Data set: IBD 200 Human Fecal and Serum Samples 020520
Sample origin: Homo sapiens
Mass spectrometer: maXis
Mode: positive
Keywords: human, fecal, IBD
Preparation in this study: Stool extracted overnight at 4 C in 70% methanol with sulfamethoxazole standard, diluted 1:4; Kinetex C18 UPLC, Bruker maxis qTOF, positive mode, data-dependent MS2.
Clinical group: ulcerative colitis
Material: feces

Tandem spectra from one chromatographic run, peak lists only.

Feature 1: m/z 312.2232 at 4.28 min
{"peak_mz": [67.054, 79.055, 81.070, 85.029, 86.033, 91.056, 93.072, 110.073, 123.082, 123.118, 124.079, 124.119, 137.064, 144.103, 151.112, 253.144, 298.180], "abundance": [3, 5, 13, 100, 6, 2, 2, 3, 2, 26, 2, 2, 2, 10, 6, 4, 2]}

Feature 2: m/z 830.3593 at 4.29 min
{"peak_mz": [116.069, 155.113, 180.102, 181.104, 299.135, 301.113, 301.157, 303.171, 304.174, 305.176, 403.097, 404.108, 418.207, 439.179, 439.236, 500.177, 528.175, 529.180, 547.290, 585.282, 693.247, 767.354, 828.312], "abundance": [2, 2, 58, 5, 3, 3, 3, 100, 24, 4, 12, 2, 3, 2, 2, 2, 18, 11, 2, 2, 2, 2, 2]}

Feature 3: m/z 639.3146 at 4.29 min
{"peak_mz": [145.059, 166.086, 173.130, 180.107, 188.070, 189.089, 211.142, 294.138, 301.123, 301.157, 303.173, 324.110, 341.156, 345.146, 346.149, 376.200, 377.177, 389.186, 461.170, 464.219, 470.234, 471.747, 498.211, 500.223, 514.219, 515.226, 560.337, 623.308, 639.314], "abundance": [6, 6, 6, 6, 9, 6, 6, 5, 8, 5, 12, 7, 6, 100, 17, 9, 7, 9, 5, 10, 16, 7, 6, 6, 6, 8, 6, 7, 12]}

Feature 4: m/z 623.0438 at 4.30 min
{"peak_mz": [331.950, 393.972, 413.978, 415.972, 455.989, 457.984, 466.236, 467.240, 468.250, 475.994, 477.990, 540.006, 541.013, 558.017], "abundance": [9, 19, 11, 13, 14, 5, 13, 10, 6, 18, 37, 100, 11, 33]}

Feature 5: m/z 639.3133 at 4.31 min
{"peak_mz": [86.099, 101.071, 167.069, 180.101, 226.118, 229.155, 263.136, 293.124, 301.152, 303.165, 323.157, 345.146, 346.148, 392.159, 429.193, 466.226, 470.231, 471.236, 511.232, 514.220, 540.174, 560.330, 602.011, 625.242, 639.308], "abundance": [6, 4, 5, 7, 9, 9, 5, 5, 6, 4, 6, 100, 36, 4, 6, 4, 13, 5, 6, 5, 4, 4, 8, 5, 19]}

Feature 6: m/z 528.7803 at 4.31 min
{"peak_mz": [91.039, 115.042, 124.077, 137.060, 147.075, 233.155, 245.154, 272.151, 295.110, 303.169, 359.162, 387.154, 402.206, 403.195, 404.089, 405.163, 412.328, 416.360, 457.204, 510.286, 519.766, 520.765, 526.238, 527.179, 527.258, 528.773], "abundance": [3, 4, 3, 4, 3, 3, 3, 2, 3, 4, 3, 3, 13, 3, 4, 3, 6, 5, 4, 6, 3, 4, 3, 3, 5, 100]}

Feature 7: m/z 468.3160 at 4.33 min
{"peak_mz": [67.056, 83.061, 86.096, 93.045, 93.071, 95.061, 95.084, 97.103, 107.087, 109.101, 110.071, 111.055, 111.075, 112.087, 119.086, 124.078, 125.093, 135.082, 138.094, 139.108, 146.059, 151.110, 155.105, 156.077, 157.080, 180.102, 277.212, 295.230, 299.137, 344.171, 404.297, 422.300, 423.306, 424.310, 450.299, 466.290], "abundance": [5, 7, 4, 3, 3, 11, 3, 3, 3, 9, 100, 3, 9, 6, 2, 2, 4, 2, 2, 2, 2, 2, 3, 61, 6, 4, 2, 3, 2, 3, 2, 41, 13, 5, 2, 4]}

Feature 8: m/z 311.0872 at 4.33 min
{"peak_mz": [65.039, 67.031, 80.050, 81.070, 85.030, 86.029, 91.055, 92.050, 93.054, 93.071, 99.056, 108.045, 109.048, 110.061, 123.117, 125.059, 126.067, 126.091, 127.051, 141.054, 142.059, 154.061, 154.089, 155.070, 156.012, 156.077, 157.014, 157.055, 157.080, 158.079, 172.068, 173.059, 174.064, 218.026, 230.082, 245.104], "abundance": [2, 1, 2, 1, 9, 2, 2, 50, 4, 1, 3, 65, 6, 2, 2, 7, 4, 2, 5, 10, 1, 18, 3, 6, 20, 100, 1, 2, 8, 1, 2, 14, 2, 5, 3, 6]}

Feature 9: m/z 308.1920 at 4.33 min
{"peak_mz": [65.039, 80.050, 81.046, 81.069, 82.028, 85.030, 92.050, 93.057, 99.057, 105.071, 108.045, 109.047, 111.018, 120.055, 123.044, 124.051, 125.058, 126.066, 127.051, 139.041, 140.043, 141.054, 142.053, 145.065, 147.079, 154.062, 155.069, 156.012, 156.077, 157.044, 157.083, 173.059, 218.026, 230.077, 236.040, 245.105], "abundance": [7, 6, 2, 4, 2, 10, 54, 3, 2, 2, 77, 2, 1, 3, 1, 3, 4, 3, 6, 2, 3, 10, 1, 1, 8, 19, 4, 23, 100, 2, 3, 18, 4, 5, 1, 8]}

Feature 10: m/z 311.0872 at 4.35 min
{"peak_mz": [65.039, 80.051, 82.028, 85.030, 89.072, 92.050, 93.055, 99.056, 108.045, 109.047, 110.035, 110.061, 111.020, 124.051, 125.059, 126.065, 127.051, 140.045, 141.053, 145.065, 154.062, 155.069, 156.012, 156.077, 157.080, 173.059, 218.023, 219.025, 230.082, 245.105], "abundance": [5, 3, 1, 4, 2, 52, 5, 3, 59, 3, 1, 2, 1, 3, 5, 3, 4, 1, 8, 1, 14, 5, 21, 100, 7, 13, 5, 1, 4, 7]}

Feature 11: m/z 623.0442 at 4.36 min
{"peak_mz": [343.170, 373.176, 374.179, 393.971, 413.979, 415.971, 455.989, 457.984, 464.219, 465.225, 466.234, 467.239, 475.993, 477.991, 496.241, 497.247, 540.007, 541.008, 558.017, 589.299, 590.308, 591.314], "abundance": [5, 61, 14, 17, 13, 11, 13, 6, 22, 22, 20, 13, 16, 33, 6, 7, 100, 11, 27, 10, 6, 5]}

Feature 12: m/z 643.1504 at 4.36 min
{"peak_mz": [156.074, 166.093, 180.102, 219.114, 274.126, 303.174, 311.085, 313.164, 321.160, 332.140, 333.064, 334.066, 335.066, 336.180, 343.171, 345.144, 346.147, 347.159, 395.154, 403.226, 440.160, 468.205, 470.232, 471.232, 496.254, 532.713, 546.176], "abundance": [2, 2, 2, 2, 2, 2, 3, 2, 2, 2, 100, 14, 2, 2, 3, 8, 12, 2, 3, 2, 2, 2, 1, 2, 3, 2, 2]}

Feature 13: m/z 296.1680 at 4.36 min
{"peak_mz": [95.085, 96.081, 106.067, 110.059, 124.076, 125.085, 126.092, 127.020, 164.071, 180.106, 211.122, 218.992, 225.137, 237.112, 265.133, 269.130, 270.134, 271.105, 271.147, 282.141, 283.146, 285.162, 286.157], "abundance": [6, 16, 7, 28, 100, 55, 10, 5, 16, 9, 13, 7, 10, 12, 5, 9, 6, 5, 15, 7, 21, 31, 8]}

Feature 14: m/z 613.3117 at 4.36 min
{"peak_mz": [147.047, 166.087, 179.109, 180.103, 181.100, 189.081, 202.083, 245.119, 294.140, 297.129, 301.122, 313.156, 321.157, 325.151, 326.164, 327.168, 333.069, 334.058, 341.081, 343.166, 347.125, 365.150, 366.149, 367.155, 446.244, 466.229, 467.247, 468.258, 485.244, 490.228, 491.233, 569.306, 592.313, 592.350, 594.326, 611.351], "abundance": [3, 3, 5, 8, 3, 3, 5, 4, 3, 3, 3, 5, 7, 10, 6, 5, 3, 4, 3, 8, 3, 100, 25, 3, 3, 3, 5, 4, 3, 25, 13, 5, 6, 4, 4, 4]}

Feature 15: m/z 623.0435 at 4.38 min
{"peak_mz": [180.102, 299.140, 331.956, 357.143, 373.176, 374.178, 393.970, 413.979, 415.971, 421.238, 455.988, 464.218, 465.226, 466.233, 467.240, 475.997, 477.989, 496.244, 497.246, 540.006, 541.009, 558.017, 589.301, 591.315], "abundance": [5, 5, 9, 5, 75, 19, 15, 9, 12, 6, 19, 36, 40, 29, 13, 13, 39, 13, 8, 100, 14, 24, 19, 5]}

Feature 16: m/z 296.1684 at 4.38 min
{"peak_mz": [79.056, 81.068, 83.085, 96.082, 106.066, 110.061, 124.076, 125.083, 126.088, 134.099, 136.076, 152.077, 164.071, 165.075, 180.106, 189.022, 205.111, 207.035, 211.125, 212.133, 224.129, 225.138, 226.144, 235.127, 237.113, 241.106, 262.158, 269.130, 270.139, 271.145, 272.150, 282.139, 283.144, 284.152, 285.160, 286.165], "abundance": [5, 4, 4, 14, 10, 31, 100, 50, 9, 3, 11, 2, 30, 5, 4, 5, 3, 3, 16, 7, 5, 13, 3, 4, 5, 3, 3, 3, 8, 6, 6, 6, 9, 4, 43, 8]}

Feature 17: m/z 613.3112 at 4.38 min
{"peak_mz": [180.102, 190.086, 200.137, 202.085, 203.087, 245.113, 279.153, 280.144, 307.132, 313.155, 314.158, 315.165, 321.159, 322.161, 323.167, 325.155, 326.162, 327.155, 333.059, 343.165, 344.159, 365.148, 366.151, 367.160, 381.115, 444.223, 446.238, 489.227, 490.232, 491.235, 492.243, 506.193, 569.309, 570.311, 591.320], "abundance": [1, 3, 1, 7, 2, 1, 2, 1, 1, 7, 2, 2, 8, 2, 1, 9, 2, 1, 1, 4, 2, 100, 22, 5, 1, 1, 2, 5, 21, 9, 2, 1, 4, 2, 1]}

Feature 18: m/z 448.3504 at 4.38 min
{"peak_mz": [72.046, 83.050, 99.083, 100.074, 105.070, 110.069, 119.087, 128.070, 140.109, 147.113, 156.078, 156.102, 161.133, 163.113, 165.093, 180.100, 192.103, 199.153, 249.094, 255.209, 256.210, 271.201, 273.219, 274.223, 303.057, 381.114, 383.298, 385.178, 399.127, 412.320, 414.239, 428.317, 429.320, 430.333, 431.335, 432.337], "abundance": [2, 3, 1, 3, 3, 2, 1, 13, 2, 1, 2, 2, 3, 2, 2, 3, 2, 2, 2, 2, 2, 2, 3, 1, 2, 1, 1, 1, 2, 2, 2, 7, 2, 100, 28, 6]}

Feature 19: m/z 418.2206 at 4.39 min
{"peak_mz": [105.072, 116.937, 120.082, 130.065, 145.101, 146.058, 154.055, 163.087, 166.086, 178.088, 180.106, 188.074, 206.122, 234.116, 235.125, 236.129, 249.139, 256.134, 271.146, 278.077, 280.121, 292.119, 294.136, 295.144, 296.147, 299.139, 300.140, 301.142, 341.121, 403.096], "abundance": [5, 4, 8, 10, 5, 3, 6, 3, 6, 4, 10, 4, 6, 7, 6, 8, 6, 4, 4, 3, 3, 6, 49, 100, 12, 10, 4, 4, 3, 9]}

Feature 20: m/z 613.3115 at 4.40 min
{"peak_mz": [146.062, 180.098, 190.085, 202.086, 203.091, 279.147, 313.152, 314.157, 315.162, 321.157, 322.164, 325.153, 326.154, 343.165, 344.173, 365.148, 366.151, 367.159, 381.109, 446.243, 466.239, 467.235, 468.248, 488.218, 489.221, 490.232, 491.236, 492.242, 493.242, 506.197, 507.206, 569.308, 571.324, 591.321, 592.323, 593.335], "abundance": [1, 2, 2, 10, 1, 2, 13, 3, 1, 9, 3, 12, 4, 11, 3, 100, 28, 5, 2, 5, 1, 1, 2, 2, 6, 32, 14, 6, 2, 4, 2, 5, 2, 5, 1, 3]}

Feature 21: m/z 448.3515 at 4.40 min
{"peak_mz": [100.075, 127.096, 128.070, 136.112, 147.118, 151.113, 167.094, 173.130, 180.100, 206.084, 255.213, 273.228, 274.222, 303.052, 343.167, 427.486, 430.333, 431.337], "abundance": [6, 4, 13, 4, 5, 4, 5, 8, 8, 6, 3, 8, 7, 4, 5, 4, 100, 34]}

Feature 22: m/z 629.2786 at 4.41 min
{"peak_mz": [70.066, 180.071, 180.101, 302.120, 317.017, 336.113, 343.165, 344.166, 345.167, 365.151, 377.147, 381.114, 382.122, 383.126, 399.125, 400.133, 401.134, 462.204, 466.223, 475.144, 480.233, 505.186, 506.196, 507.195, 508.218, 524.210, 528.326, 529.317, 591.324, 592.318, 593.336, 595.336, 613.305, 615.321, 622.028, 627.283], "abundance": [6, 8, 9, 6, 6, 6, 68, 41, 12, 11, 7, 43, 33, 11, 42, 10, 18, 16, 8, 8, 6, 12, 100, 42, 10, 16, 15, 6, 42, 11, 8, 7, 12, 8, 11, 6]}

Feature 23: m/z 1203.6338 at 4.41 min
{"peak_mz": [591.319, 592.322, 593.326, 594.336, 613.300, 614.303, 615.313, 616.314, 1203.623], "abundance": [45, 19, 6, 2, 100, 37, 19, 5, 1]}

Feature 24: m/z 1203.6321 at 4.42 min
{"peak_mz": [591.319, 592.324, 593.330, 594.329, 613.299, 614.304, 615.311, 616.326], "abundance": [44, 15, 9, 2, 100, 38, 20, 4]}

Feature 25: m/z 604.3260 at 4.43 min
{"peak_mz": [98.061, 126.056, 127.059, 135.116, 138.055, 139.060, 144.066, 145.069, 163.148, 164.074, 168.066, 169.071, 180.102, 186.076, 189.162, 203.175, 204.087, 222.092, 255.115, 271.168, 285.256, 286.258, 295.161, 299.136, 300.148, 315.139, 343.168, 344.169, 366.152, 382.145, 419.226, 462.208, 463.206, 464.216, 466.224, 483.170], "abundance": [7, 27, 6, 4, 100, 9, 29, 4, 4, 4, 39, 4, 10, 54, 4, 4, 75, 4, 4, 4, 19, 6, 4, 10, 5, 4, 17, 6, 4, 4, 6, 15, 9, 18, 6, 4]}

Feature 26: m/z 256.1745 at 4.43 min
{"peak_mz": [95.085, 105.052, 107.047, 123.047, 123.081, 151.056, 152.063, 153.066, 165.070, 166.077, 166.110, 167.086, 168.089], "abundance": [2, 2, 2, 2, 3, 4, 58, 6, 44, 27, 2, 100, 13]}

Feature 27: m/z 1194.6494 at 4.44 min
{"peak_mz": [325.149, 538.652, 589.303, 591.318, 592.047, 592.321, 593.333, 594.333, 595.345, 613.299, 615.313, 629.256, 635.282], "abundance": [2, 2, 3, 100, 2, 29, 30, 9, 6, 3, 2, 2, 2]}

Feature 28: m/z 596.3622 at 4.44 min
{"peak_mz": [271.144, 285.161, 343.166, 344.172, 345.175, 346.178, 467.238, 468.248, 469.255, 470.264, 471.269, 593.331, 594.336], "abundance": [1, 1, 43, 100, 44, 6, 2, 16, 14, 15, 4, 24, 10]}

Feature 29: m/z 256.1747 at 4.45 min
{"peak_mz": [109.100, 128.065, 151.053, 152.063, 153.064, 165.071, 166.078, 167.087, 168.092], "abundance": [5, 6, 6, 60, 7, 64, 36, 100, 10]}

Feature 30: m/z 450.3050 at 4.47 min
{"peak_mz": [79.055, 95.062, 110.069, 124.075, 125.082, 128.070, 132.017, 140.106, 156.078, 157.105, 158.094, 159.116, 180.102, 229.163, 237.109, 255.212, 261.112, 303.069, 404.288, 405.267, 405.297, 430.195, 430.332, 431.334], "abundance": [7, 6, 15, 7, 6, 17, 6, 7, 19, 7, 5, 5, 18, 5, 6, 9, 5, 6, 10, 7, 5, 6, 100, 28]}

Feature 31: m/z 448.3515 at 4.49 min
{"peak_mz": [100.076, 105.070, 107.085, 110.072, 114.091, 122.095, 128.071, 129.074, 133.101, 140.109, 147.117, 156.076, 161.132, 173.135, 180.104, 255.213, 256.216, 273.222, 274.227, 283.244, 404.287, 412.320, 430.332, 431.335, 432.342, 433.342], "abundance": [5, 2, 2, 4, 1, 1, 31, 3, 2, 2, 2, 2, 6, 1, 2, 4, 1, 4, 1, 2, 1, 2, 100, 29, 5, 1]}

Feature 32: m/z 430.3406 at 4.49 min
{"peak_mz": [80.053, 119.086, 120.083, 124.078, 128.070, 129.077, 136.093, 138.092, 156.101, 159.117, 161.136, 162.077, 162.133, 166.086, 175.920, 246.115, 255.211, 268.154, 271.135, 276.225, 287.054, 304.116, 307.056, 360.132], "abundance": [31, 23, 19, 20, 100, 25, 19, 47, 28, 24, 30, 19, 20, 27, 21, 22, 47, 21, 25, 21, 78, 26, 23, 19]}

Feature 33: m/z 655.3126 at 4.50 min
{"peak_mz": [84.045, 126.056, 133.094, 138.056, 144.067, 159.115, 168.064, 169.063, 180.102, 186.077, 204.087, 205.092, 211.139, 229.194, 240.127, 267.144, 273.173, 287.142, 291.186, 293.144, 303.168, 343.174, 345.143, 346.138, 365.144, 390.319, 414.305, 470.220, 471.243, 472.238, 511.201, 514.217, 515.217, 517.129, 530.210, 623.301], "abundance": [6, 27, 5, 44, 12, 6, 28, 6, 5, 44, 100, 6, 7, 5, 8, 6, 6, 5, 5, 6, 10, 7, 59, 10, 5, 5, 12, 7, 6, 6, 5, 7, 6, 6, 5, 5]}

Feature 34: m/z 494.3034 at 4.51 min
{"peak_mz": [87.046, 95.085, 137.061, 166.084, 180.099, 285.122, 301.113, 396.326, 397.327, 398.332, 414.337, 415.342, 416.340, 417.345], "abundance": [1, 1, 1, 2, 3, 1, 1, 57, 14, 3, 100, 30, 4, 1]}

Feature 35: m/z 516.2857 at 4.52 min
{"peak_mz": [115.054, 116.075, 123.041, 133.102, 136.076, 149.058, 166.085, 180.102, 215.122, 273.122, 284.126, 301.151, 302.163, 303.048, 313.153, 316.142, 328.132, 347.259, 388.178, 390.150, 396.327, 397.327, 398.330, 513.229], "abundance": [5, 6, 7, 6, 7, 7, 6, 26, 5, 5, 5, 10, 5, 6, 9, 6, 6, 6, 5, 12, 100, 46, 11, 6]}

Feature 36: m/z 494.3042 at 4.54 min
{"peak_mz": [137.061, 148.075, 166.092, 180.103, 231.051, 299.136, 300.142, 317.152, 393.214, 396.325, 397.331, 398.340, 411.219, 412.224, 414.338, 415.340, 416.342, 417.244, 423.191, 429.228, 447.240, 453.251, 491.340], "abundance": [1, 1, 2, 2, 1, 1, 1, 1, 1, 44, 22, 2, 4, 1, 100, 29, 4, 1, 1, 3, 1, 1, 2]}

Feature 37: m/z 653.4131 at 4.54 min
{"peak_mz": [126.055, 137.062, 138.055, 139.061, 144.066, 145.067, 168.064, 169.068, 173.076, 175.149, 177.055, 186.077, 187.078, 201.163, 204.087, 205.092, 222.096, 283.136, 301.155, 309.122, 316.963, 321.258, 339.271, 345.145, 357.138, 412.284, 414.268, 414.301, 422.170, 430.169, 480.224, 509.195, 510.210, 528.242, 535.243, 651.278], "abundance": [20, 3, 49, 3, 22, 3, 22, 9, 3, 3, 3, 43, 6, 8, 100, 12, 13, 3, 5, 3, 3, 4, 3, 11, 3, 3, 3, 17, 3, 3, 3, 3, 4, 3, 3, 4]}

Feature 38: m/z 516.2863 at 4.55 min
{"peak_mz": [84.081, 86.095, 98.095, 107.049, 109.103, 110.071, 111.081, 116.071, 123.043, 124.077, 125.081, 129.104, 130.066, 136.077, 151.074, 166.086, 180.102, 181.082, 181.104, 215.138, 221.132, 243.111, 285.130, 299.141, 301.153, 343.169, 345.152, 377.218, 387.217, 389.120, 390.155, 396.328, 397.331, 398.336, 418.303, 434.307], "abundance": [5, 3, 4, 3, 3, 4, 4, 4, 5, 5, 3, 3, 3, 3, 3, 6, 22, 3, 3, 3, 3, 2, 3, 3, 6, 4, 4, 3, 2, 3, 3, 100, 24, 5, 3, 3]}

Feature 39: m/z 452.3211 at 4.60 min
{"peak_mz": [93.073, 95.061, 110.072, 111.074, 112.088, 130.085, 145.023, 147.044, 156.076, 168.104, 180.103, 193.120, 209.073, 229.172, 237.162, 296.117, 321.123, 325.147, 343.163, 406.302, 407.308, 432.349, 450.292], "abundance": [8, 18, 100, 8, 13, 6, 6, 6, 38, 6, 13, 7, 6, 6, 10, 8, 7, 7, 6, 30, 12, 8, 6]}

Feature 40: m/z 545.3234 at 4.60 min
{"peak_mz": [180.104, 204.088, 254.149, 255.146, 271.144, 284.194, 297.163, 298.168, 301.154, 313.166, 335.244, 349.198, 353.248, 359.197, 364.095, 406.212, 418.165, 419.220, 420.191, 420.226, 421.236, 422.239, 423.240, 428.280, 508.239, 543.315], "abundance": [7, 5, 4, 5, 30, 4, 24, 8, 5, 4, 5, 5, 4, 4, 4, 8, 5, 35, 7, 19, 100, 34, 7, 8, 4, 4]}
